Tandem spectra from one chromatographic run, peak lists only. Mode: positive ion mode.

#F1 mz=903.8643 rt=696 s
227.067 / 100, 295.085 / 15, 363.117 / 24, 431.135 / 16, 441.520 / 19, 483.587 / 19, 539.521 / 20, 567.180 / 33, 592.557 / 22, 631.572 / 19, 635.210 / 29, 839.923 / 52, 839.972 / 17, 844.963 / 18

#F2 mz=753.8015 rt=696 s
199.080 / 22, 227.065 / 48, 315.360 / 25, 387.444 / 22, 448.129 / 23, 469.516 / 100, 497.555 / 77, 498.569 / 27, 525.603 / 22, 526.636 / 26, 684.774 / 29, 685.783 / 26, 750.867 / 27, 751.901 / 48

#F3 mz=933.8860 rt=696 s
227.067 / 100, 363.110 / 60, 487.458 / 91, 532.513 / 39, 549.532 / 48, 550.541 / 79, 576.550 / 46, 636.620 / 100, 654.639 / 40, 665.643 / 58, 707.690 / 38, 733.727 / 43, 865.946 / 70, 932.026 / 39

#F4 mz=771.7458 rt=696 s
142.152 / 16, 159.043 / 52, 227.066 / 100, 228.071 / 25, 245.288 / 13, 363.115 / 21, 431.133 / 18, 470.161 / 19, 499.156 / 41, 567.180 / 35, 625.736 / 13, 768.421 / 14, 769.883 / 15, 769.986 / 19

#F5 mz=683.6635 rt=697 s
227.067 / 82, 249.271 / 48, 267.139 / 59, 275.303 / 49, 315.350 / 100, 344.401 / 55, 359.211 / 82, 360.415 / 49, 361.422 / 49, 362.426 / 72, 364.437 / 51, 429.312 / 59, 431.303 / 53, 681.804 / 74

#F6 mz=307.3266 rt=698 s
186.779 / 5, 189.918 / 4, 305.186 / 4, 305.313 / 100, 305.359 / 12

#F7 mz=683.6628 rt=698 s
221.197 / 52, 239.216 / 61, 249.267 / 51, 275.301 / 94, 289.326 / 80, 299.218 / 41, 315.356 / 100, 355.259 / 49, 356.256 / 44, 361.418 / 46, 363.429 / 66, 429.312 / 56, 430.311 / 60, 613.651 / 70

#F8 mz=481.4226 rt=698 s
150.100 / 16, 175.108 / 16, 227.068 / 16, 237.263 / 17, 273.312 / 17, 279.253 / 21, 315.320 / 17, 329.338 / 18, 343.290 / 16, 426.691 / 18, 441.518 / 100, 442.537 / 32, 462.742 / 19, 479.492 / 20

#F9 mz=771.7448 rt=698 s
159.043 / 27, 161.051 / 19, 182.200 / 16, 227.066 / 100, 263.003 / 16, 363.114 / 30, 431.128 / 17, 435.518 / 17, 499.152 / 40, 567.187 / 22, 702.792 / 18, 703.232 / 22, 754.444 / 17, 769.911 / 19

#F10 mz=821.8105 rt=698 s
155.168 / 7, 159.043 / 9, 227.066 / 9, 342.914 / 7, 401.423 / 7, 469.511 / 9, 497.558 / 13, 525.609 / 8, 753.934 / 100, 754.937 / 25, 755.947 / 13, 756.932 / 10, 817.965 / 8, 820.004 / 7

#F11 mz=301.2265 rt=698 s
115.132 / 77, 133.153 / 80, 184.984 / 100, 245.201 / 80, 299.266 / 70

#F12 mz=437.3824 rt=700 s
163.035 / 65, 163.073 / 63, 211.171 / 100, 217.215 / 65, 279.260 / 65, 301.121 / 63, 315.320 / 74, 383.691 / 66, 391.378 / 55, 411.417 / 65, 434.515 / 62, 435.352 / 55, 435.402 / 48, 435.448 / 89

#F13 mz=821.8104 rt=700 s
91.028 / 5, 198.076 / 6, 227.067 / 8, 348.398 / 5, 402.145 / 5, 469.521 / 17, 525.602 / 10, 686.771 / 5, 753.930 / 100, 754.941 / 23, 755.934 / 16, 756.928 / 6, 818.944 / 6, 820.004 / 5

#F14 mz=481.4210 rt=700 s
99.031 / 26, 102.141 / 20, 140.149 / 24, 155.039 / 19, 215.239 / 26, 351.313 / 19, 395.329 / 21, 413.453 / 23, 433.203 / 21, 441.515 / 100, 442.531 / 33, 464.700 / 21, 478.540 / 19, 479.795 / 25

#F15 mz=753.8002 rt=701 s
227.006 / 23, 239.295 / 18, 243.149 / 17, 285.314 / 13, 313.356 / 21, 469.396 / 100, 470.402 / 38, 497.434 / 100, 498.437 / 49, 499.437 / 14, 525.476 / 38, 526.481 / 21, 552.645 / 14, 751.677 / 22

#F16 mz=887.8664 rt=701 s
533.388 / 75, 534.393 / 24, 548.384 / 25, 549.393 / 39, 591.410 / 45, 593.419 / 30, 606.438 / 24, 607.445 / 100, 608.445 / 29, 609.423 / 98, 610.432 / 38, 753.741 / 100, 754.738 / 47, 885.817 / 81

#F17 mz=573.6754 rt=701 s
255.007 / 74, 267.233 / 71, 278.192 / 74, 301.055 / 100, 349.265 / 71, 407.299 / 77, 439.261 / 95, 441.414 / 74, 516.444 / 72, 531.604 / 77, 535.447 / 77, 545.477 / 72, 570.018 / 78, 571.475 / 86

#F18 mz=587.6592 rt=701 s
91.001 / 20, 119.117 / 17, 173.123 / 18, 202.217 / 18, 227.006 / 20, 236.205 / 18, 247.275 / 17, 248.792 / 21, 279.263 / 100, 280.267 / 33, 291.311 / 21, 498.477 / 17, 543.582 / 17, 584.582 / 25

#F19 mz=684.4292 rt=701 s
221.140 / 62, 223.126 / 47, 240.151 / 37, 275.230 / 58, 281.118 / 45, 315.281 / 47, 341.103 / 100, 343.100 / 44, 344.313 / 38, 355.160 / 58, 359.119 / 48, 360.121 / 49, 371.198 / 49, 429.201 / 92

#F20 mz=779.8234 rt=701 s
127.071 / 24, 136.144 / 23, 263.156 / 23, 313.346 / 28, 371.268 / 20, 470.054 / 29, 497.432 / 100, 498.436 / 25, 510.393 / 21, 524.461 / 26, 583.427 / 20, 647.003 / 20, 760.019 / 22, 777.746 / 31

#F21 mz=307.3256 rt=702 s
239.151 / 4, 268.976 / 4, 305.156 / 100

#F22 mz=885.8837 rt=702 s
226.946 / 16, 533.254 / 59, 534.258 / 18, 549.246 / 34, 592.265 / 18, 593.271 / 31, 606.284 / 46, 607.289 / 75, 608.294 / 48, 609.271 / 60, 610.272 / 39, 611.276 / 16, 753.546 / 100, 754.555 / 28

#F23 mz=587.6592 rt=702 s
177.121 / 18, 226.954 / 17, 263.170 / 18, 279.192 / 100, 306.143 / 17, 331.265 / 20, 362.913 / 19, 454.870 / 17, 521.379 / 17, 531.409 / 17, 532.846 / 20, 555.435 / 21, 584.443 / 39, 585.453 / 27

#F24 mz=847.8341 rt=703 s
158.961 / 8, 211.077 / 6, 226.951 / 11, 277.180 / 6, 497.305 / 11, 570.856 / 6, 622.520 / 6, 779.559 / 100, 780.560 / 22, 781.570 / 18, 782.575 / 7, 843.617 / 10, 844.671 / 7, 845.576 / 7

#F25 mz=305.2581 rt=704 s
240.127 / 56, 281.006 / 51, 303.100 / 70, 303.129 / 100

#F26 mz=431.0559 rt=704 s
158.965 / 16, 197.982 / 12, 202.160 / 8, 226.951 / 100, 227.952 / 11, 235.088 / 9, 294.938 / 10, 296.991 / 8, 311.296 / 9, 374.276 / 16, 428.313 / 9, 429.168 / 9, 429.270 / 24, 429.324 / 47

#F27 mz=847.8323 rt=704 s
129.989 / 7, 226.953 / 15, 313.275 / 10, 497.308 / 24, 523.324 / 8, 524.318 / 15, 537.317 / 7, 659.719 / 7, 779.564 / 100, 780.564 / 60, 781.572 / 14, 844.528 / 12, 844.662 / 10, 845.537 / 11

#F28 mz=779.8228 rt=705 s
203.052 / 9, 226.953 / 9, 240.242 / 8, 243.084 / 8, 257.244 / 8, 313.273 / 21, 475.326 / 10, 497.308 / 100, 498.312 / 39, 499.363 / 8, 523.326 / 66, 524.326 / 21, 525.324 / 9, 777.566 / 10

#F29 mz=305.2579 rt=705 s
171.946 / 44, 175.128 / 38, 212.239 / 67, 231.088 / 56, 254.213 / 38, 257.096 / 43, 280.024 / 34, 287.158 / 37, 303.108 / 100, 303.173 / 43, 303.224 / 35

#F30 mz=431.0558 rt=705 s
158.967 / 15, 226.951 / 100, 227.959 / 9, 235.171 / 10, 294.942 / 9, 300.182 / 9, 311.299 / 9, 362.935 / 9, 427.269 / 10, 428.208 / 8, 428.276 / 11, 428.306 / 9, 429.314 / 27, 429.382 / 8

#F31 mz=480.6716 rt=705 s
148.981 / 15, 205.084 / 83, 227.203 / 18, 242.282 / 16, 256.261 / 18, 257.265 / 17, 270.337 / 19, 284.293 / 25, 411.153 / 15, 433.329 / 15, 437.239 / 15, 441.296 / 100, 442.302 / 35, 477.381 / 18

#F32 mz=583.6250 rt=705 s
199.170 / 13, 258.118 / 13, 277.221 / 13, 279.193 / 100, 280.197 / 25, 327.228 / 18, 328.911 / 13, 447.901 / 13, 517.427 / 14, 536.577 / 17, 580.635 / 37, 581.368 / 17, 581.413 / 15, 581.640 / 35

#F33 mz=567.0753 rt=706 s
158.963 / 100, 173.080 / 25, 226.949 / 74, 285.249 / 46, 294.947 / 48, 298.348 / 34, 362.927 / 97, 420.298 / 28, 430.917 / 65, 522.565 / 50, 551.503 / 31, 564.339 / 39, 565.297 / 35, 565.365 / 26

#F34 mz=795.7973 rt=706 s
223.133 / 25, 274.122 / 16, 442.242 / 22, 442.787 / 17, 675.496 / 100, 676.494 / 64, 677.487 / 36, 727.464 / 24, 735.515 / 92, 736.518 / 30, 737.534 / 29, 738.521 / 18, 793.011 / 17, 793.537 / 20

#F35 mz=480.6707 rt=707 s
149.027 / 31, 191.972 / 31, 196.108 / 31, 205.084 / 58, 225.136 / 31, 228.232 / 37, 229.250 / 29, 256.265 / 28, 268.048 / 34, 284.304 / 32, 289.185 / 29, 326.347 / 30, 441.296 / 100, 442.297 / 45

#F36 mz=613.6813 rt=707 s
109.079 / 68, 165.127 / 74, 255.238 / 71, 278.289 / 64, 336.928 / 65, 348.234 / 79, 379.933 / 81, 485.234 / 68, 491.205 / 64, 514.273 / 64, 576.387 / 64, 610.657 / 100, 611.309 / 64, 611.597 / 69

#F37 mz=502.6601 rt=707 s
226.949 / 28, 232.130 / 34, 252.877 / 29, 265.960 / 31, 300.990 / 38, 320.874 / 32, 353.224 / 36, 373.145 / 30, 437.240 / 100, 442.406 / 30, 458.359 / 34, 458.937 / 36, 499.375 / 33, 500.523 / 43

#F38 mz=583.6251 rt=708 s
279.193 / 100, 280.197 / 19, 327.228 / 16, 580.638 / 7

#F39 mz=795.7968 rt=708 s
157.019 / 7, 226.950 / 10, 312.286 / 10, 475.336 / 8, 653.513 / 13, 654.517 / 9, 675.498 / 97, 676.493 / 35, 677.497 / 22, 678.488 / 9, 735.516 / 100, 736.516 / 28, 736.617 / 7, 737.515 / 12

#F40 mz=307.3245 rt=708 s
141.050 / 4, 172.100 / 5, 208.132 / 5, 209.115 / 5, 256.070 / 6, 305.159 / 100, 305.210 / 6, 305.301 / 9

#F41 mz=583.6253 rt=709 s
226.948 / 8, 254.284 / 6, 279.194 / 100, 280.199 / 26, 282.316 / 5, 327.228 / 17, 580.644 / 10, 581.368 / 5, 581.454 / 6, 581.642 / 9

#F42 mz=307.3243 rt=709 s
305.159 / 100, 305.725 / 4, 307.324 / 5

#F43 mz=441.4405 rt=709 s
145.087 / 49, 175.039 / 47, 197.979 / 44, 199.064 / 47, 221.854 / 45, 222.914 / 41, 275.112 / 44, 371.166 / 90, 372.178 / 60, 438.244 / 100, 438.290 / 43, 439.233 / 45, 439.247 / 49, 439.336 / 41

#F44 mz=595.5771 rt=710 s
226.953 / 44, 268.300 / 28, 282.329 / 27, 303.197 / 29, 305.252 / 26, 313.274 / 27, 314.280 / 26, 362.929 / 38, 492.549 / 49, 525.292 / 100, 526.242 / 28, 538.593 / 27, 592.391 / 29, 593.404 / 33

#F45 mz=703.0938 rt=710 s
158.962 / 24, 194.110 / 11, 226.950 / 100, 227.969 / 11, 362.924 / 22, 430.914 / 50, 498.903 / 22, 566.891 / 16, 619.436 / 10, 698.985 / 10, 699.742 / 13, 700.386 / 10, 701.400 / 31, 701.534 / 23

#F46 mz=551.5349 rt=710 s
156.078 / 35, 276.136 / 33, 296.331 / 53, 298.342 / 50, 304.154 / 33, 331.164 / 34, 395.451 / 41, 408.721 / 37, 481.264 / 100, 503.242 / 43, 507.309 / 36, 548.366 / 32, 549.414 / 70, 549.481 / 57

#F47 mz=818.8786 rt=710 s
226.951 / 17, 313.305 / 12, 354.299 / 100, 355.302 / 22, 362.917 / 14, 386.272 / 15, 387.271 / 13, 713.536 / 20, 753.549 / 21, 773.554 / 70, 774.558 / 36, 775.548 / 26, 815.511 / 72, 816.512 / 32

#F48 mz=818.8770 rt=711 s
312.287 / 11, 353.265 / 15, 354.301 / 100, 386.273 / 12, 431.939 / 11, 713.536 / 18, 753.553 / 13, 754.552 / 13, 773.559 / 34, 774.557 / 23, 775.556 / 17, 815.516 / 40, 815.657 / 13, 816.512 / 34

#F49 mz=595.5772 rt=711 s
127.039 / 34, 189.168 / 31, 216.124 / 26, 226.952 / 45, 252.874 / 26, 313.273 / 38, 339.291 / 28, 360.799 / 29, 362.929 / 46, 509.266 / 27, 525.290 / 100, 526.291 / 41, 549.256 / 26, 578.520 / 29

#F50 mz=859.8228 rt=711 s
197.973 / 50, 226.951 / 78, 251.120 / 52, 325.213 / 48, 372.961 / 50, 412.337 / 49, 441.293 / 81, 443.323 / 52, 490.332 / 67, 727.615 / 64, 754.565 / 60, 855.660 / 50, 857.508 / 56, 857.696 / 100

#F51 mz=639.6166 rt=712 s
141.168 / 57, 158.964 / 82, 165.091 / 51, 168.142 / 46, 226.949 / 93, 268.302 / 48, 303.196 / 46, 311.295 / 58, 427.224 / 53, 430.905 / 52, 499.931 / 67, 520.637 / 52, 522.623 / 60, 569.313 / 100

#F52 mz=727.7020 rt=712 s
134.114 / 60, 149.061 / 83, 226.950 / 81, 243.933 / 64, 362.928 / 74, 385.292 / 74, 441.303 / 81, 449.363 / 62, 456.295 / 71, 596.411 / 70, 686.436 / 88, 687.443 / 100, 724.483 / 64, 725.506 / 99

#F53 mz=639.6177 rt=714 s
155.067 / 56, 158.962 / 62, 195.097 / 99, 227.959 / 73, 242.927 / 65, 265.964 / 100, 280.117 / 58, 283.210 / 58, 295.212 / 65, 398.324 / 58, 403.176 / 57, 465.221 / 61, 569.311 / 81, 607.587 / 58

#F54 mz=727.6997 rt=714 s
135.003 / 16, 187.028 / 16, 191.116 / 15, 243.936 / 15, 251.168 / 15, 271.160 / 15, 308.224 / 26, 362.934 / 18, 441.303 / 22, 498.895 / 16, 683.587 / 16, 685.435 / 100, 686.438 / 36, 725.405 / 16

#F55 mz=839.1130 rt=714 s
205.114 / 13, 226.952 / 100, 294.943 / 13, 362.922 / 26, 430.918 / 20, 562.254 / 14, 566.891 / 29, 634.882 / 27, 702.870 / 20, 770.853 / 12, 771.487 / 14, 835.600 / 14, 835.658 / 14, 836.591 / 19

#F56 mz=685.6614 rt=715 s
140.041 / 7, 150.129 / 7, 226.947 / 9, 235.129 / 8, 342.039 / 8, 417.354 / 7, 430.919 / 11, 494.569 / 9, 655.284 / 7, 665.448 / 7, 682.426 / 8, 682.547 / 9, 683.435 / 100, 683.585 / 12

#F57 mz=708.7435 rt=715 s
226.953 / 18, 439.199 / 25, 441.202 / 16, 495.269 / 100, 496.266 / 50, 551.328 / 60, 552.334 / 35, 607.387 / 28, 608.393 / 16, 639.406 / 18, 663.455 / 92, 664.458 / 56, 705.499 / 15, 706.500 / 19

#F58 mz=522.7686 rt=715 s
242.283 / 20, 247.138 / 24, 251.042 / 20, 256.262 / 21, 258.182 / 23, 270.314 / 22, 282.330 / 23, 311.232 / 19, 313.215 / 70, 314.216 / 26, 480.511 / 100, 486.788 / 20, 520.325 / 23, 521.265 / 33

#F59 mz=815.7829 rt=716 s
150.127 / 100, 151.130 / 22, 158.967 / 12, 217.087 / 9, 226.951 / 28, 265.964 / 14, 357.067 / 8, 362.923 / 11, 393.060 / 8, 430.915 / 9, 559.333 / 9, 774.578 / 8, 811.877 / 8, 813.660 / 10

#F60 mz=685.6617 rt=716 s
362.919 / 9, 433.291 / 7, 615.484 / 7, 665.463 / 7, 683.436 / 100, 683.694 / 7

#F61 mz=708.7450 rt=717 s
383.143 / 5, 439.202 / 20, 440.210 / 7, 495.266 / 100, 496.270 / 35, 497.269 / 8, 551.329 / 40, 552.332 / 22, 553.336 / 8, 607.391 / 16, 608.398 / 15, 663.454 / 66, 664.458 / 45, 665.462 / 5

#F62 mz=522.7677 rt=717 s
122.091 / 33, 209.042 / 35, 252.235 / 34, 282.928 / 32, 286.962 / 32, 291.228 / 32, 313.323 / 31, 321.341 / 34, 329.359 / 39, 386.186 / 39, 410.387 / 32, 480.514 / 100, 481.512 / 33, 485.821 / 33

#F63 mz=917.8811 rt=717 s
226.952 / 27, 257.099 / 100, 258.105 / 18, 261.132 / 12, 284.923 / 12, 362.930 / 14, 579.256 / 15, 580.267 / 13, 641.274 / 19, 685.436 / 13, 903.544 / 17, 915.547 / 12, 915.605 / 22, 915.660 / 16

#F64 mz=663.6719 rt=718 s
226.950 / 30, 252.882 / 15, 327.079 / 16, 362.922 / 22, 383.137 / 20, 430.913 / 21, 439.202 / 51, 440.205 / 16, 495.262 / 100, 496.267 / 44, 551.325 / 23, 552.332 / 24, 607.395 / 40, 608.390 / 22

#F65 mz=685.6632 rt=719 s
683.436 / 100

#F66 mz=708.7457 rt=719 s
439.203 / 22, 440.208 / 10, 495.267 / 100, 496.271 / 32, 497.272 / 5, 551.329 / 54, 552.333 / 16, 607.392 / 21, 608.395 / 8, 663.456 / 66, 664.457 / 31, 665.462 / 12

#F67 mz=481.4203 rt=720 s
155.075 / 52, 228.236 / 38, 243.939 / 36, 246.100 / 37, 256.270 / 39, 256.293 / 36, 271.286 / 42, 306.183 / 51, 338.346 / 35, 345.151 / 38, 441.298 / 100, 442.292 / 65, 463.335 / 35, 479.543 / 40

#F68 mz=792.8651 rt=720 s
127.111 / 12, 130.159 / 100, 134.098 / 15, 136.111 / 73, 226.953 / 16, 442.661 / 11, 463.278 / 13, 463.786 / 13, 464.295 / 10, 515.366 / 10, 547.434 / 10, 685.445 / 19, 727.460 / 13, 790.582 / 12

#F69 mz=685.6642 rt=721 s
683.434 / 100

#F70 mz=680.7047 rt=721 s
383.138 / 9, 439.205 / 39, 440.208 / 11, 495.266 / 90, 496.271 / 31, 497.281 / 12, 551.328 / 42, 552.334 / 13, 607.389 / 21, 608.396 / 8, 613.340 / 8, 663.454 / 100, 664.459 / 46, 665.468 / 15

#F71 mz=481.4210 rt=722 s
158.961 / 73, 205.127 / 85, 217.116 / 69, 217.186 / 70, 218.920 / 68, 239.274 / 58, 317.081 / 58, 337.127 / 58, 342.258 / 69, 441.290 / 100, 442.310 / 64, 448.270 / 65, 478.793 / 55, 479.368 / 60

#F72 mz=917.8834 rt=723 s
226.951 / 25, 255.121 / 10, 256.293 / 8, 257.100 / 100, 258.101 / 20, 259.077 / 13, 259.112 / 11, 362.931 / 10, 430.911 / 9, 622.288 / 9, 639.263 / 9, 856.539 / 10, 857.546 / 8, 915.761 / 8

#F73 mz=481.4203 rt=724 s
197.136 / 55, 240.973 / 51, 256.259 / 43, 257.146 / 46, 309.061 / 54, 328.358 / 46, 345.242 / 60, 389.257 / 46, 397.243 / 51, 433.231 / 54, 441.297 / 100, 441.374 / 47, 442.307 / 74, 454.322 / 51

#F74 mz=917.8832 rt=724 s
158.961 / 18, 226.950 / 28, 257.099 / 100, 259.080 / 20, 261.122 / 18, 265.960 / 16, 276.187 / 12, 304.978 / 12, 362.929 / 15, 447.895 / 15, 537.245 / 13, 579.257 / 12, 641.292 / 14, 914.740 / 13

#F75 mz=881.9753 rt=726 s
217.104 / 50, 218.111 / 9, 226.951 / 13, 362.931 / 10, 533.252 / 70, 534.257 / 9, 597.443 / 8, 606.284 / 53, 607.291 / 100, 608.294 / 26, 609.288 / 10, 815.497 / 8, 877.704 / 8, 879.657 / 13

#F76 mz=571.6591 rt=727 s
160.972 / 10, 217.112 / 15, 235.130 / 10, 265.960 / 10, 281.002 / 10, 299.213 / 12, 315.182 / 21, 316.205 / 18, 361.175 / 15, 481.408 / 12, 482.535 / 10, 534.905 / 12, 569.312 / 100, 569.577 / 13

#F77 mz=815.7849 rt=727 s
150.127 / 100, 151.131 / 21, 158.961 / 29, 226.950 / 27, 245.151 / 13, 299.051 / 13, 315.198 / 16, 486.292 / 16, 489.338 / 13, 495.573 / 21, 612.217 / 14, 787.859 / 13, 811.643 / 17, 812.713 / 16

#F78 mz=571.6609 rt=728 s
165.131 / 8, 227.003 / 13, 266.020 / 14, 275.221 / 9, 297.004 / 7, 373.114 / 8, 437.329 / 11, 438.282 / 10, 439.259 / 7, 568.702 / 10, 568.750 / 9, 569.451 / 100, 569.631 / 7, 570.005 / 8

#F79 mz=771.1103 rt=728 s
108.107 / 10, 109.112 / 11, 159.001 / 18, 227.005 / 100, 305.050 / 12, 363.013 / 24, 423.357 / 10, 431.019 / 39, 432.020 / 12, 499.015 / 44, 567.022 / 24, 635.024 / 25, 703.023 / 25, 767.701 / 11

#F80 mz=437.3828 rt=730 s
175.874 / 52, 186.932 / 45, 216.969 / 54, 227.008 / 48, 243.180 / 46, 252.933 / 45, 274.313 / 47, 301.279 / 53, 311.249 / 49, 412.385 / 55, 434.260 / 46, 434.383 / 73, 435.397 / 100, 435.854 / 76

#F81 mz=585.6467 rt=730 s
134.023 / 44, 173.119 / 51, 175.017 / 49, 190.148 / 63, 226.999 / 77, 279.260 / 100, 280.341 / 47, 283.351 / 92, 380.021 / 80, 538.714 / 77, 583.044 / 49, 583.448 / 47, 583.482 / 92, 583.759 / 52

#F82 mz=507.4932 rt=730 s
135.033 / 43, 150.158 / 39, 205.123 / 34, 222.032 / 33, 273.940 / 34, 285.031 / 34, 331.260 / 40, 371.250 / 46, 437.341 / 100, 441.406 / 35, 460.335 / 39, 487.947 / 33, 504.481 / 33, 505.255 / 42

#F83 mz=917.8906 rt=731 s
431.011 / 18, 516.363 / 17, 605.414 / 13, 677.450 / 14, 811.736 / 22, 823.758 / 15, 827.737 / 15, 849.728 / 26, 850.726 / 14, 855.743 / 100, 856.749 / 60, 857.761 / 40, 858.765 / 33, 867.751 / 13

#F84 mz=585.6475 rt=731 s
174.978 / 33, 242.994 / 35, 279.259 / 100, 282.351 / 38, 301.207 / 33, 363.014 / 45, 385.277 / 35, 418.881 / 37, 448.008 / 38, 537.697 / 52, 575.156 / 33, 582.746 / 40, 583.480 / 38, 583.572 / 84

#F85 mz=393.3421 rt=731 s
133.118 / 51, 149.056 / 47, 157.029 / 72, 203.996 / 53, 227.001 / 81, 246.162 / 45, 325.229 / 56, 329.047 / 55, 356.268 / 49, 391.249 / 100, 391.289 / 69, 391.362 / 58, 391.407 / 59

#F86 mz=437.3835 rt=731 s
130.019 / 73, 184.928 / 64, 231.231 / 96, 233.032 / 95, 320.965 / 100, 367.286 / 67, 371.242 / 80, 371.306 / 87, 373.283 / 80, 420.312 / 75, 434.394 / 87, 435.297 / 69, 435.388 / 84, 435.493 / 71

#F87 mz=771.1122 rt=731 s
158.999 / 46, 227.004 / 100, 235.154 / 8, 241.223 / 9, 257.023 / 11, 363.009 / 9, 431.015 / 31, 441.405 / 10, 499.018 / 45, 567.029 / 19, 686.794 / 8, 703.031 / 11, 733.637 / 9, 768.902 / 10

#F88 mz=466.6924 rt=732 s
141.061 / 44, 141.179 / 49, 159.001 / 32, 184.207 / 33, 227.005 / 92, 259.976 / 37, 266.028 / 100, 282.899 / 39, 326.274 / 33, 327.259 / 34, 427.409 / 44, 463.391 / 38, 463.883 / 41, 464.408 / 39

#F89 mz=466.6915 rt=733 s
158.998 / 34, 173.121 / 56, 194.250 / 45, 266.025 / 43, 295.008 / 36, 328.209 / 36, 427.387 / 41, 463.405 / 71, 463.889 / 100, 464.347 / 35, 464.393 / 47, 464.413 / 36, 464.501 / 39, 464.896 / 38

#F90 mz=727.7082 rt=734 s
122.098 / 13, 158.961 / 18, 307.221 / 15, 393.911 / 14, 685.430 / 100, 686.269 / 13, 686.434 / 54, 687.455 / 18, 706.442 / 13, 710.605 / 14, 724.417 / 14, 725.413 / 21, 725.565 / 16, 725.681 / 17

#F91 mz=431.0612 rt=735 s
90.975 / 7, 129.986 / 7, 158.961 / 24, 161.097 / 7, 219.133 / 6, 226.916 / 8, 226.951 / 100, 261.132 / 6, 352.285 / 6, 361.120 / 7, 428.212 / 7, 429.170 / 8, 429.278 / 11, 429.323 / 23

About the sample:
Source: Cyanobacteria
Instrument: maXis
Preparation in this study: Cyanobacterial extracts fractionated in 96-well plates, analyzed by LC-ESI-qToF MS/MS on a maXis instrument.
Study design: A library of chromatographic fractions from cyanobacteria collections was profiled by LC-MS/MS for molecular networking and natural product discovery. Runs are plate-well fractions plus DMSO and solvent blanks; no treatment comparison is designed.
Method: LC-ESI-qToF MS/MS, maXis
Project: Cyanobacteria
